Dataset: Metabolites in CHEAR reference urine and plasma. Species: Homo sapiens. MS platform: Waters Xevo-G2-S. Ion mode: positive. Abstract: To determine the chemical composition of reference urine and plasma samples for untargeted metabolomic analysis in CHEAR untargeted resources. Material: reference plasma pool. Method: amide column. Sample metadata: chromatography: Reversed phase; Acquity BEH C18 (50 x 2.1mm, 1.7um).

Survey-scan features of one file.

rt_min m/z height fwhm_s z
4.19 556.275 4.4e2 7 -
4.19 146.983 4.4e2 9 -
4.19 1106.988 3.5e2 13 -
4.21 252.067 1.0e3 11 -
4.21 348.001 6.4e2 12 -
4.21 141.961 6.3e2 6 -
4.21 538.929 6.1e2 13 -
4.21 662.047 5.6e2 10 -
4.21 1073.985 5.4e2 6 -
4.21 811.020 4.6e2 14 -
4.21 1133.911 4.5e2 15 -
4.21 964.101 4.3e2 4 -
4.21 481.959 4.2e2 11 -
4.21 1069.002 2.5e2 11 -
4.23 1057.999 1.3e3 41 -
4.23 734.975 9.3e2 18 -
4.23 787.003 8.4e2 11 -
4.23 104.103 8.3e2 5 -
4.23 689.038 6.9e2 6 -
4.23 750.989 6.1e2 7 -
4.23 866.076 5.3e2 8 -
4.23 1007.049 4.1e2 11 -
4.23 711.009 4.0e2 10 -
4.23 645.008 2.9e2 6 -
4.23 708.006 2.8e2 8 -
4.24 866.112 1.3e3 10 1
4.24 1036.076 1.1e3 28 -
4.24 229.139 5.3e2 11 -
4.24 198.085 4.2e2 7 -
4.24 1060.020 4.2e2 11 -
4.24 1177.930 4.1e2 6 -
4.24 1075.025 3.4e2 4 -
4.26 1057.968 1.1e3 11 -
4.26 303.020 9.7e2 8 -
4.26 751.052 9.3e2 15 -
4.26 1135.048 8.9e2 6 -
4.26 866.091 8.0e2 10 -
4.26 728.997 7.3e2 10 -
4.26 1038.003 7.0e2 22 -
4.26 465.954 6.7e2 6 -
4.26 693.010 6.5e2 19 -
4.26 560.023 6.1e2 5 -
4.26 684.959 5.9e2 7 -
4.26 342.010 5.0e2 19 -
4.26 113.069 4.4e2 9 -
4.26 693.038 4.3e2 8 -
4.26 684.990 4.1e2 11 -
4.26 235.090 4.0e2 8 -
4.26 964.072 3.6e2 5 -
4.26 1093.968 2.9e2 22 -
4.28 258.023 1.1e3 13 -
4.28 669.005 1.1e3 21 1
4.28 750.938 6.5e2 12 1
4.28 389.960 5.4e2 24 -
4.28 1171.898 4.6e2 19 -
4.28 1059.056 4.3e2 7 -
4.28 1096.963 4.2e2 9 -
4.28 172.110 4.2e2 7 -
4.28 1038.070 4.0e2 7 -
4.28 1173.971 3.9e2 26 -
4.28 385.964 3.1e2 8 -
4.28 1117.979 3.1e2 7 -
4.30 1037.015 1.6e3 12 -
4.30 144.983 1.1e3 21 -
4.30 712.949 7.5e2 9 -
4.30 1035.947 7.3e2 22 -
4.30 1073.968 7.2e2 8 1
4.30 417.041 6.9e2 5 -
4.30 1036.976 6.9e2 17 -
4.30 647.996 6.6e2 27 -
4.30 734.996 6.3e2 17 -
4.30 1134.083 6.2e2 18 -
4.30 1171.994 5.9e2 12 -
4.30 182.975 5.8e2 6 -
4.30 465.989 5.8e2 6 -
4.30 786.954 5.1e2 13 -
4.30 1079.969 4.7e2 5 -
4.30 349.187 4.5e2 21 -
4.30 760.006 4.4e2 19 -
4.30 791.024 4.4e2 10 -
4.30 358.963 3.9e2 11 -
4.30 518.533 3.6e2 11 -
4.31 1134.953 8.2e2 14 -
4.31 789.956 8.1e2 14 -
4.31 729.972 7.3e2 18 -
4.31 729.009 6.7e2 17 -
4.31 751.082 5.7e2 13 -
4.31 560.016 5.6e2 12 -
4.31 317.073 5.5e2 9 -
4.31 556.279 5.2e2 6 -
4.31 826.964 5.2e2 6 -
4.31 1105.005 4.6e2 9 -
4.31 1169.935 4.2e2 11 -
4.31 740.520 4.1e2 8 -
4.33 415.036 1.5e3 29 -
4.33 1171.915 1.2e3 22 -
4.33 405.956 9.0e2 18 -
4.33 739.998 8.1e2 23 1
4.33 1058.050 6.2e2 9 -
4.33 1193.943 5.7e2 23 -
4.33 710.999 5.2e2 5 -
4.33 691.506 5.1e2 23 -
4.33 1007.075 4.8e2 21 -
4.33 1132.031 4.7e2 6 -
4.33 726.976 4.0e2 6 -
4.33 1131.952 3.8e2 6 1
4.33 939.948 3.1e2 6 -
4.33 1199.923 2.4e2 5 -
4.35 324.007 1.5e3 7 -
4.35 751.043 1.3e3 30 -
4.35 276.117 9.7e2 6 -
4.35 279.093 9.0e2 9 -
4.35 912.498 8.1e2 10 1
4.35 317.037 6.4e2 5 -
4.35 1037.080 6.1e2 18 -
4.35 708.016 6.0e2 10 -
4.35 991.967 4.6e2 11 -
4.35 1152.006 4.2e2 8 -
4.35 766.979 3.1e2 8 -
4.35 912.447 3.1e2 9 -
4.37 1156.039 1.0e3 22 -
4.37 358.982 9.7e2 14 -
4.37 912.520 8.1e2 23 -
4.37 518.511 7.5e2 29 -
4.37 1153.980 7.3e2 25 -
4.37 538.942 7.0e2 7 -
4.37 1177.963 5.5e2 16 -
4.37 353.119 5.2e2 6 -
4.37 344.035 5.2e2 9 -
4.37 785.971 4.5e2 8 -
4.37 923.502 4.0e2 10 -
4.37 923.968 3.9e2 18 -
4.37 961.504 3.2e2 6 -
4.37 1167.450 2.8e2 8 -
4.38 689.015 1.6e3 22 -
4.38 708.042 1.3e3 18 -
4.38 1157.000 1.2e3 19 -
4.38 826.946 6.6e2 6 -
4.38 1155.895 4.1e2 11 -
4.38 590.414 3.8e2 9 -
4.38 743.976 3.8e2 17 -
4.38 688.981 3.6e2 35 -
4.40 1038.035 7.2e2 21 -
4.40 790.986 6.8e2 9 -
4.40 1095.971 5.9e2 17 -
4.40 384.977 5.4e2 12 -
4.40 1172.021 5.3e2 21 -
4.40 645.013 4.9e2 9 -
4.40 1085.508 3.8e2 11 -
4.42 692.049 1.3e3 14 -
4.42 1134.062 1.2e3 23 -
4.42 712.964 1.2e3 27 -
4.42 1034.039 1.1e3 6 -
4.42 252.072 9.9e2 22 -
4.42 1073.994 8.6e2 36 -
4.42 444.993 7.1e2 16 -
4.42 407.044 5.4e2 11 -
4.42 585.028 4.8e2 9 -
4.42 110.026 4.5e2 10 -
4.42 1163.985 3.8e2 8 -
4.42 417.025 3.7e2 8 -
4.42 991.996 3.7e2 6 -
4.42 649.042 3.7e2 21 -
4.42 243.001 3.7e2 8 -
4.42 138.991 3.6e2 8 -
4.42 1058.964 3.2e2 7 -
4.42 1073.929 3.1e2 12 -
4.42 821.950 3.0e2 10 -
4.44 693.022 8.5e2 12 -
4.44 481.946 7.7e2 7 -
4.44 419.996 6.6e2 13 -
4.44 1133.010 6.3e2 16 -
4.44 1186.955 5.9e2 11 -
4.44 1059.014 5.4e2 8 1
4.44 811.980 5.3e2 18 -
4.44 415.019 5.1e2 6 -
4.44 118.090 5.0e2 16 -
4.44 217.103 4.8e2 5 -
4.44 863.516 4.4e2 8 -
4.44 133.065 3.8e2 7 -
4.44 1172.914 3.5e2 13 -
4.44 1159.004 3.0e2 7 -
4.44 1007.958 2.6e2 9 -
4.44 980.991 2.5e2 10 -
4.45 647.055 1.5e3 15 -
4.45 740.011 1.2e3 27 -
4.45 750.954 9.6e2 27 -
4.45 415.055 9.5e2 17 -
4.45 1034.021 5.9e2 8 1
4.45 713.080 5.7e2 6 -
4.45 481.987 5.5e2 20 -
4.45 442.976 5.3e2 6 -
4.45 1105.056 5.1e2 6 -
4.45 961.482 5.1e2 14 -
4.45 235.094 5.1e2 7 -
4.45 713.979 5.0e2 8 -
4.45 1150.966 4.1e2 14 -
4.45 405.969 3.8e2 7 -
4.45 1130.998 3.7e2 10 -
4.45 518.541 3.4e2 12 -
4.47 713.028 9.5e2 10 -
4.47 141.961 9.3e2 16 -
4.47 791.005 9.1e2 6 -
4.47 1193.917 6.8e2 14 -
4.47 708.075 5.2e2 16 -
4.47 1152.028 5.1e2 7 -
4.47 1096.019 4.7e2 18 -
4.47 826.918 4.6e2 16 -
4.47 729.016 4.6e2 10 -
4.47 1105.025 4.3e2 17 -
4.47 1075.006 4.0e2 8 -
4.47 130.059 3.5e2 7 -
4.47 1037.095 3.2e2 12 -
4.47 1095.947 2.4e2 5 -
4.49 1133.943 1.6e3 21 -
4.49 760.041 7.4e2 25 -
4.49 708.005 7.1e2 9 -
4.49 714.012 6.0e2 16 -
4.49 725.977 5.8e2 12 -
4.49 252.058 5.0e2 8 -
4.49 1164.973 3.8e2 15 -
4.49 1168.972 3.5e2 7 -
4.49 1094.977 3.3e2 6 -
4.49 1194.021 3.1e2 13 -
4.50 1134.997 1.5e3 21 1
4.50 883.951 6.9e2 9 -
4.50 279.090 6.5e2 11 -
4.50 826.973 6.4e2 12 -
4.50 723.979 3.7e2 8 -
4.50 1002.963 2.7e2 10 -
4.52 1037.023 1.6e3 18 1
4.52 810.981 1.4e3 11 -
4.52 691.981 1.2e3 23 -
4.52 992.029 6.2e2 11 -
4.52 912.484 5.8e2 24 -
4.52 603.026 5.7e2 20 -
4.52 353.127 5.1e2 8 -
4.52 1135.076 4.9e2 16 -
4.52 1154.024 4.1e2 13 -
4.52 940.894 3.7e2 6 -
4.52 950.979 3.4e2 8 -
4.52 243.008 3.2e2 11 -
4.52 594.446 2.7e2 5 -
4.54 1134.977 1.6e3 10 -
4.54 344.030 1.3e3 16 -
4.54 786.972 1.2e3 19 -
4.54 693.010 1.1e3 11 -
4.54 662.061 8.4e2 37 -
4.54 172.118 7.9e2 21 -
4.54 293.088 7.8e2 4 -
4.54 864.022 4.8e2 25 -
4.54 939.487 4.5e2 18 -
4.54 1158.005 3.8e2 6 -
4.54 441.995 3.7e2 6 -
4.54 1132.047 3.5e2 7 -
4.54 826.990 3.5e2 9 -
4.54 1172.454 2.6e2 10 -
4.55 252.065 8.9e2 16 -
4.55 1035.966 8.4e2 4 1
4.55 1132.982 7.0e2 16 -
4.55 261.133 6.7e2 19 -
4.55 811.008 6.4e2 11 -
4.55 1151.986 6.4e2 8 -
4.55 912.509 5.7e2 10 -
4.55 751.021 5.3e2 12 -
4.55 140.015 4.7e2 10 -
4.55 972.513 4.5e2 7 -
4.55 1136.047 4.0e2 20 -
4.55 339.976 3.9e2 8 -
4.55 713.099 3.9e2 11 -
4.55 171.149 3.8e2 10 -
4.55 138.987 3.6e2 8 -
4.55 1193.993 3.5e2 11 -
4.55 1163.954 3.4e2 11 -
4.55 923.992 3.1e2 8 -
4.55 349.008 2.9e2 7 -
4.57 1171.968 1.1e3 30 1
4.57 1131.957 6.9e2 12 -
4.57 1073.958 5.5e2 16 -
4.57 709.033 4.9e2 13 -
4.57 1036.092 4.6e2 7 -
4.57 726.983 4.2e2 9 -
4.57 1177.994 3.8e2 10 -
4.57 1056.026 3.7e2 10 -
4.57 811.958 3.7e2 11 -
4.57 1007.030 3.6e2 10 -
4.59 381.986 7.8e2 25 -
4.59 1171.997 7.1e2 12 -
4.59 1157.023 6.1e2 9 -
4.59 1134.933 5.9e2 40 -
4.59 645.031 5.7e2 34 -
4.59 476.955 4.2e2 7 -
4.60 648.029 1.3e3 28 -
4.60 668.974 5.1e2 9 -
4.60 162.113 4.9e2 21 -
4.60 786.945 4.7e2 9 -
4.60 863.520 4.1e2 8 -
4.60 1095.956 4.1e2 8 -
4.60 1187.934 4.0e2 6 -
4.60 766.971 3.9e2 12 -
4.60 962.002 3.7e2 8 -
4.60 912.971 3.4e2 14 -
4.62 1171.940 1.2e3 31 -
4.62 789.947 7.8e2 9 -
4.62 1153.963 7.1e2 17 -
4.62 144.989 6.3e2 8 -
4.62 690.019 5.9e2 25 -
4.62 389.980 5.2e2 33 -
4.62 760.056 5.1e2 20 -
4.62 750.996 4.9e2 6 -
4.62 541.963 4.1e2 5 -
4.62 723.963 4.0e2 8 -
4.62 1072.019 3.9e2 13 -
4.62 476.304 3.3e2 8 -
4.62 1186.968 3.2e2 7 -
4.62 942.474 3.2e2 7 -
4.62 595.886 2.5e2 7 -
4.64 1135.035 8.6e2 38 -
4.64 305.157 8.0e2 6 -
4.64 711.094 6.6e2 7 -
4.64 688.997 6.0e2 12 -
4.64 739.002 4.6e2 9 -
4.64 740.507 4.4e2 5 -
4.64 972.461 4.2e2 20 -
4.64 714.026 3.1e2 9 -
4.66 787.023 8.0e2 32 -
4.66 693.021 7.8e2 10 -
4.66 444.980 6.3e2 11 -
4.66 734.983 6.2e2 9 -
4.66 1169.975 5.3e2 26 -
4.66 913.020 5.0e2 10 -
4.66 465.996 4.9e2 8 -
4.66 1174.946 4.3e2 14 -
4.66 790.054 4.2e2 17 -
4.66 279.107 4.0e2 18 -
4.66 487.951 4.0e2 6 -
4.66 743.978 3.2e2 16 -
4.66 1104.995 3.1e2 16 -
4.68 708.033 1.4e3 8 -
4.68 786.991 1.3e3 47 -
4.68 648.004 8.4e2 10 -
4.68 790.986 6.5e2 9 -
4.68 445.003 6.0e2 12 -
4.68 1172.029 5.9e2 10 -
4.68 740.040 5.6e2 19 -
4.68 750.968 5.1e2 5 -
4.68 991.467 5.0e2 12 -
4.68 1071.971 4.6e2 17 -
4.68 146.986 4.5e2 9 -
4.68 175.013 4.3e2 11 -
4.68 1090.956 3.2e2 9 -
4.68 585.033 3.0e2 9 -
4.69 144.980 1.3e3 16 -
4.69 694.017 9.1e2 10 -
4.69 585.022 6.6e2 22 -
4.69 130.051 6.5e2 24 -
4.69 538.949 5.6e2 5 -
4.69 368.992 5.2e2 26 -
4.69 1170.953 4.5e2 8 -
4.69 1156.935 4.4e2 31 -
4.69 1154.994 4.3e2 17 -
4.69 239.147 3.9e2 25 -
4.69 409.186 3.4e2 7 -
4.69 908.910 2.8e2 8 -
4.71 141.959 9.9e2 24 -
4.71 668.988 8.8e2 5 -
4.71 303.014 8.3e2 8 -
4.71 810.933 7.0e2 9 -
4.71 1135.994 7.0e2 8 -
4.71 442.975 5.8e2 13 -
4.71 1035.953 5.6e2 10 -
4.71 217.104 5.0e2 26 -
4.71 1132.955 4.3e2 10 -
4.71 1152.030 4.3e2 13 -
4.71 1074.034 3.0e2 7 -
4.73 415.034 1.3e3 9 -
4.73 114.070 1.2e3 8 -
4.73 1036.988 8.7e2 26 -
4.73 1036.084 7.3e2 20 1
4.73 713.987 6.2e2 9 -
4.73 1157.026 6.2e2 12 -
4.73 760.021 6.0e2 14 -
4.73 1150.992 5.9e2 10 -
4.73 1157.995 5.7e2 14 -
4.73 961.503 5.3e2 17 -
4.73 146.977 5.0e2 10 -
4.73 912.497 4.9e2 23 -
4.73 1193.985 4.4e2 16 -
4.73 669.032 3.9e2 12 -
4.73 1135.940 3.9e2 6 -
4.73 381.961 3.6e2 7 -
4.73 342.018 3.6e2 18 -
4.73 1173.954 3.6e2 6 -
4.73 344.217 2.6e2 7 -
4.74 708.044 1.3e3 16 -
4.74 349.015 1.2e3 9 -
4.74 789.961 1.1e3 9 1
4.74 689.023 1.1e3 7 -
4.74 1132.017 6.5e2 18 1
4.74 556.270 6.1e2 8 -
